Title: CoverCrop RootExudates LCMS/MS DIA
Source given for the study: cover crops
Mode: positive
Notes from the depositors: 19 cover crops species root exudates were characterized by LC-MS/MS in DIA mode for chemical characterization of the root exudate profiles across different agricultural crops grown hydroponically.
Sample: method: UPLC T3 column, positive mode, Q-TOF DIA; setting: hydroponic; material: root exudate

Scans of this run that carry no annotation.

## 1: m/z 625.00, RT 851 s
100.077[34],
117.092[13],
124.087[29],
133.087[11],
175.133[11],
201.047[100],
202.050[10],
229.143[13],
233.176[11],
279.093[96],
280.098[18],
281.051[12],
326.342[23],
355.071[36],
356.072[11],
371.102[33],
399.309[15],
408.421[33],
429.089[13],
429.320[11],
443.333[26],
445.120[11],
457.349[14],
473.346[11],
487.362[19],
531.389[14],
570.715[57],
571.050[58],
571.385[31],
619.417[14],
621.418[10]

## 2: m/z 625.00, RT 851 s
100.076[30],
117.092[10],
124.088[26],
186.126[15],
201.046[100],
202.051[10],
229.141[10],
279.094[95],
280.097[15],
281.052[15],
326.343[14],
355.071[46],
356.072[14],
371.102[43],
372.105[11],
399.308[13],
408.420[22],
413.324[12],
429.090[16],
429.319[10],
443.334[25],
445.121[17],
457.350[17],
473.347[11],
487.361[18],
501.377[10],
531.388[11],
570.714[56],
571.049[53],
571.385[29],
571.716[10],
619.413[16],
619.748[10]

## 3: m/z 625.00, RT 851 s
100.076[34],
117.091[14],
124.087[33],
186.124[15],
201.047[97],
279.094[100],
280.099[14],
281.052[23],
326.343[13],
341.019[14],
355.070[74],
356.070[19],
357.071[12],
371.102[66],
372.105[18],
399.310[16],
408.422[17],
413.326[13],
429.089[28],
429.322[16],
443.335[35],
445.121[28],
457.351[19],
487.361[25],
531.388[13],
570.716[77],
571.051[74],
571.385[35],
571.715[14],
607.526[12],
619.415[16]

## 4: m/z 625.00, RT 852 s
100.076[34],
117.092[13],
124.088[31],
186.125[11],
201.047[100],
233.175[10],
279.094[97],
280.096[14],
281.051[28],
341.019[13],
355.070[85],
356.072[26],
357.069[14],
371.101[65],
372.103[19],
373.100[14],
399.309[15],
413.323[12],
429.089[31],
429.319[12],
443.334[28],
445.121[29],
446.123[12],
457.352[13],
487.360[18],
531.386[12],
570.715[60],
571.050[58],
571.386[31],
571.718[14],
619.413[15]

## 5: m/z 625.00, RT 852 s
100.076[34],
117.091[12],
124.087[27],
175.133[12],
186.124[16],
201.047[100],
267.000[13],
279.093[95],
280.097[15],
281.052[33],
341.018[17],
355.070[100],
356.072[30],
357.070[18],
371.102[83],
372.103[22],
399.309[16],
413.327[12],
429.089[33],
429.317[13],
430.090[13],
443.333[31],
445.121[37],
446.123[13],
457.350[15],
473.346[11],
487.363[22],
531.388[14],
570.715[67],
571.050[58],
571.384[35],
571.718[13],
619.416[18]

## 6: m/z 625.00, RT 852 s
100.076[27],
124.087[26],
186.125[11],
201.047[84],
223.065[12],
267.000[10],
279.094[92],
280.098[12],
281.053[34],
341.019[18],
355.070[100],
356.071[29],
357.069[19],
371.102[82],
372.102[24],
373.100[14],
399.309[16],
413.323[11],
429.089[32],
429.318[13],
430.091[11],
431.089[10],
443.335[24],
445.121[37],
446.122[13],
457.353[17],
487.361[20],
531.387[11],
570.716[58],
571.051[53],
571.384[26],
571.721[11],
575.417[10],
619.418[10]

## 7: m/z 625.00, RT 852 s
100.076[27],
124.087[27],
175.134[11],
201.047[82],
267.001[13],
279.094[82],
280.097[13],
281.052[33],
341.020[21],
355.070[100],
356.072[29],
357.066[14],
371.101[81],
372.103[26],
373.099[14],
399.309[15],
413.326[12],
429.089[40],
429.318[13],
430.090[11],
443.335[28],
445.120[37],
446.122[11],
457.350[13],
487.361[18],
570.715[54],
571.050[58],
571.383[28],
571.722[14],
575.416[11],
619.749[11]

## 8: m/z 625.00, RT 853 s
100.076[27],
124.087[25],
175.133[10],
186.125[10],
201.047[91],
267.000[13],
279.094[83],
280.098[14],
281.052[34],
297.085[11],
341.018[20],
355.070[100],
356.071[28],
357.070[18],
371.101[85],
372.102[21],
373.101[15],
399.309[14],
413.324[10],
429.088[36],
429.319[11],
430.090[13],
443.335[24],
445.120[32],
446.122[14],
457.349[13],
487.362[17],
531.390[10],
570.716[50],
571.050[48],
571.386[31],
571.720[12],
619.409[10]

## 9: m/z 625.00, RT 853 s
100.076[26],
117.092[12],
124.087[25],
175.133[11],
186.125[11],
201.046[82],
223.064[10],
267.000[10],
279.094[89],
280.097[12],
281.051[32],
341.018[20],
355.070[100],
356.071[27],
357.067[18],
371.101[85],
372.104[26],
373.100[15],
399.309[16],
429.089[38],
430.091[15],
443.334[29],
445.120[40],
446.121[13],
457.350[15],
473.345[10],
487.360[18],
531.389[12],
570.715[55],
571.050[49],
571.384[26],
571.719[10],
619.417[12]

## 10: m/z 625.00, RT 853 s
100.076[34],
124.088[32],
201.047[100],
221.085[12],
279.094[99],
280.099[17],
281.052[33],
341.018[21],
355.070[100],
356.073[28],
357.070[17],
371.101[81],
372.103[21],
373.101[14],
399.310[18],
413.325[13],
429.089[42],
429.320[12],
430.090[17],
443.334[33],
445.121[35],
446.123[13],
457.351[18],
473.346[13],
487.361[20],
501.379[11],
570.716[58],
571.050[50],
571.384[31],
619.412[11]

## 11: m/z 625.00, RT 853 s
100.076[30],
117.092[11],
124.087[28],
201.046[100],
279.094[97],
280.098[17],
281.052[27],
341.018[21],
355.070[83],
356.071[25],
357.068[16],
371.102[71],
372.104[21],
373.101[15],
399.308[15],
413.326[14],
429.089[43],
429.320[14],
430.088[13],
441.297[12],
443.335[31],
445.121[34],
446.120[12],
457.350[14],
487.362[19],
531.390[11],
570.716[62],
571.049[50],
571.385[31],
571.716[11],
619.414[13]

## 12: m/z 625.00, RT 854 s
100.076[29],
117.092[11],
124.088[32],
175.134[11],
201.047[87],
202.050[10],
279.094[100],
280.098[14],
281.052[27],
341.020[19],
355.070[71],
356.072[21],
357.069[13],
371.102[59],
372.101[15],
373.099[10],
399.309[17],
413.325[11],
429.090[44],
429.318[11],
430.092[15],
443.336[27],
445.122[22],
446.123[11],
457.351[17],
487.361[20],
531.388[14],
570.716[51],
571.051[59],
571.386[27],
571.719[12],
621.415[10]

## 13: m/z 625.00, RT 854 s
100.076[28],
124.087[26],
186.125[11],
201.047[95],
229.142[10],
279.094[100],
280.098[15],
281.051[15],
341.018[15],
355.071[49],
356.073[14],
357.070[10],
371.102[39],
372.103[10],
399.309[13],
413.324[11],
429.090[31],
429.320[10],
443.335[24],
445.121[19],
457.351[15],
473.348[10],
487.361[18],
531.388[13],
567.461[10],
570.717[52],
571.051[46],
571.387[26],
619.410[10]

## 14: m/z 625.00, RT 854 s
100.076[31],
117.091[11],
124.088[30],
175.133[10],
186.124[10],
201.046[100],
279.094[95],
280.098[14],
281.052[12],
341.020[14],
355.071[43],
356.070[10],
371.101[25],
399.309[15],
429.089[31],
429.321[14],
430.090[11],
443.335[29],
445.120[12],
457.350[15],
487.362[18],
531.387[12],
550.630[9],
567.460[13],
570.716[54],
571.048[49],
571.385[28],
571.716[10],
621.420[9]

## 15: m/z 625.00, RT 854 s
100.076[30],
117.091[13],
124.087[31],
175.134[14],
186.125[10],
201.047[100],
229.141[10],
279.094[92],
280.098[16],
281.053[11],
341.019[15],
355.071[37],
371.101[20],
399.309[15],
413.324[12],
429.089[36],
429.320[14],
430.089[12],
443.335[29],
457.350[15],
487.360[19],
531.388[14],
567.462[14],
570.715[55],
571.049[47],
571.383[25],
619.423[14]

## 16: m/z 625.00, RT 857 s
100.076[32],
124.087[32],
201.047[95],
221.086[19],
229.142[11],
279.094[100],
280.097[18],
281.053[13],
341.018[39],
355.070[40],
399.307[15],
413.326[16],
429.090[95],
429.317[14],
430.090[30],
431.088[19],
443.336[33],
457.351[16],
473.346[11],
487.361[21],
531.388[13],
570.717[26],
571.051[23],
571.385[12],
590.064[21],
590.396[21],
604.736[12],
605.072[12],
605.409[13],
613.502[37],
614.506[15]

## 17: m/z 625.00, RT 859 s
100.076[30],
124.087[32],
201.047[98],
221.086[18],
229.142[12],
279.094[100],
280.098[15],
281.052[11],
341.018[46],
342.020[11],
355.071[43],
399.309[19],
429.088[97],
429.320[15],
430.089[33],
431.087[19],
443.335[29],
457.350[17],
473.344[11],
487.362[19],
531.388[12],
570.715[15],
571.049[14],
571.383[11],
590.063[28],
590.397[27],
590.733[13],
604.738[11],
613.503[37],
614.506[11]

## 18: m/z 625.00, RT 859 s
100.076[30],
124.088[30],
201.047[95],
221.086[17],
229.143[11],
279.095[100],
280.098[13],
281.053[13],
341.019[37],
342.022[11],
355.070[36],
356.072[11],
399.309[16],
413.327[16],
429.089[97],
429.317[12],
430.089[34],
431.088[23],
443.336[31],
457.352[16],
487.360[18],
531.388[12],
570.720[15],
590.063[28],
590.398[32],
590.729[13],
604.737[12],
605.071[14],
605.411[12],
613.502[39],
614.503[12]

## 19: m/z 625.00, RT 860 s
100.076[28],
124.088[27],
175.134[11],
201.047[100],
221.086[20],
279.094[98],
280.098[17],
281.053[11],
341.019[45],
342.019[12],
355.072[39],
356.070[11],
399.309[19],
429.089[90],
429.320[13],
430.090[34],
431.087[21],
443.336[34],
457.351[18],
473.344[13],
487.361[21],
501.378[11],
531.389[15],
590.061[36],
590.398[32],
590.734[21],
605.414[13],
613.503[32]

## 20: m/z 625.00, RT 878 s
124.087[5],
147.066[16],
201.046[14],
221.085[7],
279.094[14],
281.051[100],
282.052[27],
283.049[16],
326.967[15],
341.018[10],
415.037[21],
416.037[7],
417.036[5],
443.335[6],
503.108[12],
504.109[5],
519.141[4],
541.121[84],
542.122[40],
543.119[26],
544.120[9],
557.096[5],
609.409[12],
609.744[12],
610.079[6]

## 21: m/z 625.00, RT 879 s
124.087[5],
147.066[18],
201.047[13],
221.084[6],
279.093[13],
281.052[100],
282.052[26],
283.050[15],
326.966[16],
341.018[10],
415.037[20],
416.037[7],
417.035[5],
443.335[5],
503.108[12],
504.109[5],
519.139[4],
541.121[83],
542.122[40],
543.120[28],
544.120[10],
557.095[5],
609.411[11],
609.744[12],
610.079[6]

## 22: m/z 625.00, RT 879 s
124.087[4],
147.066[17],
201.047[12],
221.085[7],
279.094[13],
281.051[100],
282.052[28],
283.050[15],
326.966[15],
341.018[10],
415.037[20],
416.037[7],
417.036[5],
443.335[5],
503.108[13],
504.108[6],
519.139[4],
541.121[80],
542.121[39],
543.119[27],
544.120[8],
557.095[5],
609.409[11],
609.743[10],
610.078[5]

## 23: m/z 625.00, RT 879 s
124.087[4],
147.066[18],
201.047[12],
221.085[6],
279.094[12],
281.052[100],
282.053[26],
283.050[16],
326.966[15],
341.019[10],
415.037[21],
416.038[7],
417.036[5],
443.335[5],
503.108[13],
504.110[6],
519.141[4],
541.121[83],
542.122[40],
543.120[28],
544.120[9],
557.095[6],
609.410[10],
609.745[11],
610.081[6]

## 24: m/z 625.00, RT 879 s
124.087[4],
147.066[18],
201.047[12],
221.085[6],
279.094[13],
281.052[100],
282.052[26],
283.049[16],
326.966[14],
341.018[9],
415.037[21],
416.037[7],
417.035[5],
443.336[5],
503.108[14],
504.109[6],
505.109[4],
519.141[4],
541.121[85],
542.121[39],
543.120[28],
544.120[9],
557.095[5],
609.410[12],
609.744[11],
610.080[8]

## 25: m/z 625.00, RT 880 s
124.088[6],
147.066[17],
201.047[13],
221.086[7],
279.094[13],
281.052[100],
282.053[26],
283.050[17],
326.967[13],
341.019[9],
415.037[22],
416.038[7],
417.035[5],
443.333[5],
503.109[14],
504.109[5],
505.107[4],
519.139[5],
541.121[84],
542.123[39],
543.120[28],
544.120[9],
557.095[5],
609.410[13],
609.744[13],
610.080[8]

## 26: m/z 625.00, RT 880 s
100.077[4],
124.087[6],
147.066[19],
201.047[13],
221.084[7],
279.094[15],
281.052[100],
282.052[26],
283.050[15],
326.966[15],
341.018[9],
415.037[21],
416.038[7],
417.037[5],
443.334[6],
503.108[13],
504.108[6],
519.140[5],
541.121[80],
542.121[38],
543.120[26],
544.120[9],
557.095[5],
609.410[17],
609.745[16],
610.078[9]

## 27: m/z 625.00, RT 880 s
100.076[5],
124.087[7],
147.066[16],
201.046[18],
221.085[7],
279.094[20],
281.051[100],
282.052[25],
283.049[15],
326.966[14],
341.018[9],
415.037[20],
416.037[6],
417.035[4],
443.334[7],
457.349[4],
487.361[5],
503.108[13],
504.109[6],
519.139[4],
541.121[80],
542.121[39],
543.120[27],
544.120[8],
557.096[5],
609.409[21],
609.744[20],
610.078[13],
610.413[4]

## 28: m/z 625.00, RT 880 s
98.985[5],
100.077[8],
124.087[9],
147.066[17],
201.047[21],
221.086[7],
279.094[24],
280.098[4],
281.052[100],
282.052[25],
283.050[15],
326.966[13],
341.018[9],
399.308[5],
415.037[20],
416.037[6],
417.036[5],
429.319[4],
443.334[9],
487.361[6],
503.108[13],
504.109[6],
513.406[5],
519.140[5],
541.121[78],
542.122[37],
543.121[24],
544.121[8],
557.096[5],
609.411[30],
609.746[30],
610.078[15],
610.414[6]

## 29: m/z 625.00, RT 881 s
98.985[7],
100.076[10],
124.088[13],
147.066[15],
201.047[32],
221.086[7],
229.143[5],
279.095[33],
280.099[6],
281.052[100],
282.052[22],
283.050[15],
301.074[4],
326.967[11],
341.019[9],
399.310[7],
413.324[4],
415.037[19],
416.038[7],
429.322[6],
443.336[14],
457.351[6],
473.345[5],
487.361[9],
503.109[12],
513.405[6],
531.390[6],
541.122[76],
542.123[36],
543.120[25],
544.123[7],
557.096[6],
609.410[44],
609.744[41],
610.080[22],
610.413[8]

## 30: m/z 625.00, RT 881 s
98.985[9],
100.076[12],
124.088[17],
147.067[17],
201.047[46],
229.142[6],
279.094[43],
280.096[6],
281.052[100],
282.053[21],
283.051[14],
326.968[13],
341.021[9],
399.309[11],
413.324[8],
415.037[18],
416.041[7],
429.321[7],
443.336[19],
457.352[8],
473.345[7],
487.362[13],
501.377[6],
503.109[12],
504.108[5],
513.407[9],
531.387[6],
541.121[71],
542.123[31],
543.119[22],
544.124[6],
575.412[6],
609.409[64],
609.745[61],
610.080[36],
610.413[13]

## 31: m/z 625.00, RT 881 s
98.985[11],
100.076[21],
124.087[26],
147.066[17],
201.047[64],
229.141[10],
279.094[66],
280.096[9],
281.052[100],
282.052[18],
283.050[12],
301.074[7],
326.965[10],
341.019[9],
399.310[16],
413.321[8],
415.037[19],
429.320[11],
443.336[25],
457.351[15],
473.348[10],
487.362[18],
501.376[9],
503.108[11],
513.408[13],
531.387[9],
541.121[68],
542.123[27],
543.120[18],
609.410[93],
609.745[96],
610.081[58],
610.414[19]

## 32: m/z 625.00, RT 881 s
98.985[10],
100.077[20],
124.088[27],
147.067[9],
201.047[59],
229.143[10],
279.095[71],
280.098[9],
281.051[61],
282.052[13],
283.052[8],
301.078[9],
399.309[15],
413.328[12],
415.037[8],
429.318[12],
443.335[27],
457.351[15],
473.349[9],
487.363[16],
503.109[8],
513.406[9],
531.389[11],
541.123[42],
542.123[16],
543.121[12],
575.412[8],
609.410[99],
609.745[100],
610.079[55],
610.414[24],
610.746[8]

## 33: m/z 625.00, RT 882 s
98.984[8],
100.076[20],
117.092[7],
124.087[27],
201.047[71],
202.050[7],
229.142[9],
279.094[66],
280.099[11],
281.052[45],
282.054[10],
399.309[15],
413.326[10],
415.036[8],
429.317[12],
443.335[27],
457.350[15],
473.344[12],
487.363[20],
501.375[7],
517.370[9],
531.389[12],
541.121[23],
542.120[10],
543.122[8],
583.489[7],
609.411[97],
609.745[100],
610.079[59],
610.414[20],
621.419[7]

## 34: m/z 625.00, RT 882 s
98.984[7],
100.076[18],
124.087[23],
201.047[62],
229.142[9],
279.094[63],
280.097[8],
281.051[28],
301.076[8],
399.309[18],
413.324[12],
429.319[10],
443.335[23],
457.350[14],
473.346[7],
487.362[19],
501.376[7],
517.377[8],
531.389[10],
541.124[16],
544.473[7],
550.630[7],
575.416[9],
609.410[100],
609.746[94],
610.079[58],
610.413[21],
621.418[8]

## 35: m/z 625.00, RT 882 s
98.985[7],
100.076[20],
124.088[24],
201.047[65],
229.142[10],
279.094[65],
280.096[10],
281.052[22],
301.076[8],
399.308[15],
413.325[10],
429.320[12],
443.336[28],
457.350[15],
473.346[10],
487.362[20],
501.379[8],
517.372[9],
531.388[12],
541.122[12],
544.474[8],
575.418[8],
583.494[12],
609.410[100],
609.745[100],
610.080[53],
610.415[21],
610.749[9]

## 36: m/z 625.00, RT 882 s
100.076[16],
124.087[22],
201.047[57],
229.140[8],
279.094[53],
280.097[8],
281.052[14],
301.077[8],
399.310[13],
413.325[9],
429.320[10],
443.336[23],
447.297[6],
457.352[11],
473.345[9],
487.361[15],
501.380[8],
517.375[8],
531.389[10],
541.122[7],
544.473[9],
550.631[7],
583.494[12],
609.411[88],
609.745[100],
610.081[52],
610.413[22],
621.422[7]

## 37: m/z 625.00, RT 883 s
100.076[20],
124.087[26],
201.047[60],
229.142[8],
279.093[65],
280.099[12],
281.053[13],
301.076[7],
371.103[7],
399.310[16],
413.325[10],
429.317[12],
443.335[25],
457.351[15],
473.345[9],
487.362[19],
501.377[9],
531.388[10],
544.472[13],
559.518[12],
583.493[14],
609.409[100],
609.745[94],
610.080[56],
610.411[20],
610.746[7],
621.420[7]

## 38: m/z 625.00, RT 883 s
100.077[16],
117.092[8],
124.087[27],
201.047[54],
229.141[9],
279.094[61],
280.098[10],
281.052[12],
301.075[8],
371.104[7],
399.308[13],
413.324[11],
429.319[12],
443.335[24],
457.350[12],
473.345[9],
487.361[18],
501.377[9],
517.375[7],
531.385[10],
544.471[13],
550.633[8],
559.519[23],
583.493[19],
609.411[100],
609.745[97],
610.080[51],
610.414[23],
610.747[7]

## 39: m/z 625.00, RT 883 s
100.076[19],
124.088[25],
201.047[61],
202.051[8],
229.142[10],
279.094[73],
280.099[10],
281.051[11],
301.077[8],
371.104[8],
399.308[15],
413.324[9],
429.320[13],
443.335[23],
457.352[14],
473.343[9],
487.361[18],
501.377[8],
517.370[10],
531.389[11],
544.471[20],
559.518[39],
560.523[12],
583.493[20],
584.497[9],
609.410[100],
609.745[96],
610.079[58],
610.413[19]

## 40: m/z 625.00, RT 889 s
100.076[30],
124.088[40],
201.047[100],
229.142[14],
279.095[97],
280.098[15],
281.053[12],
301.078[13],
355.071[12],
371.103[16],
399.310[22],
413.325[18],
429.322[21],
443.336[43],
457.351[24],
473.346[12],
487.362[26],
501.378[12],
531.389[15],
559.518[88],
560.523[24],
583.492[54],
584.496[21],
609.411[85],
609.746[85],
610.079[45],
610.414[21]
